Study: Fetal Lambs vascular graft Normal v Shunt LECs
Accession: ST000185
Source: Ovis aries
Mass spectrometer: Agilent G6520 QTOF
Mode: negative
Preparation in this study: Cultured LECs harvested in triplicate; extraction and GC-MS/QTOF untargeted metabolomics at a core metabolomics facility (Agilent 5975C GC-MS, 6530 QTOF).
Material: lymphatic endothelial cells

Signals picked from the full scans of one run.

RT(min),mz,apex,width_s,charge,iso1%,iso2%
26.20,163.003,8.3e2,25,-,-,-
26.20,443.256,8.2e2,28,-,-,-
26.21,282.252,1.2e3,27,-,-,-
26.21,490.803,1.1e3,57,-,-,-
26.21,413.847,1.1e3,10,-,-,-
26.21,209.005,8.2e2,25,-,-,-
26.23,196.886,1.3e3,19,-,-,-
26.23,256.234,1.0e3,9,-,-,-
26.25,780.027,1.7e3,68,-,-,-
26.25,533.811,1.2e3,48,-,-,-
26.25,305.217,9.0e2,21,-,-,-
26.26,552.816,1.7e3,50,-,-,-
26.26,536.806,1.7e3,51,-,-,-
26.26,656.790,1.3e3,29,-,-,-
26.26,580.811,9.3e2,38,-,-,-
26.28,193.015,1.5e3,9,-,-,-
26.28,519.850,9.3e2,22,-,-,-
26.30,134.965,1.7e3,42,-,-,-
26.30,457.830,1.5e3,44,-,-,-
26.30,256.899,1.2e3,28,-,-,-
26.30,176.047,1.2e3,14,-,-,-
26.31,205.015,9.7e2,35,-,-,-
26.33,161.004,9.6e2,41,-,-,-
26.33,406.868,8.9e2,18,-,-,-
26.33,462.896,8.2e2,23,-,-,-
26.35,216.922,1.4e3,56,-,-,-
26.35,577.817,1.1e3,47,-,-,-
26.35,116.999,8.7e2,9,-,-,-
26.36,233.039,1.0e3,13,-,-,-
26.36,442.862,9.6e2,28,-,-,-
26.36,96.970,8.7e2,16,-,-,-
26.38,122.032,9.8e2,36,-,-,-
26.38,477.839,9.6e2,24,-,-,-
26.40,201.027,1.1e3,5,-,-,-
26.40,282.254,9.8e2,10,-,-,-
26.41,176.974,1.4e3,13,-,-,-
26.41,193.031,1.4e3,9,-,-,-
26.41,280.941,9.4e2,33,-,-,-
26.43,134.968,1.5e3,7,-,-,-
26.43,517.847,1.3e3,27,-,-,-
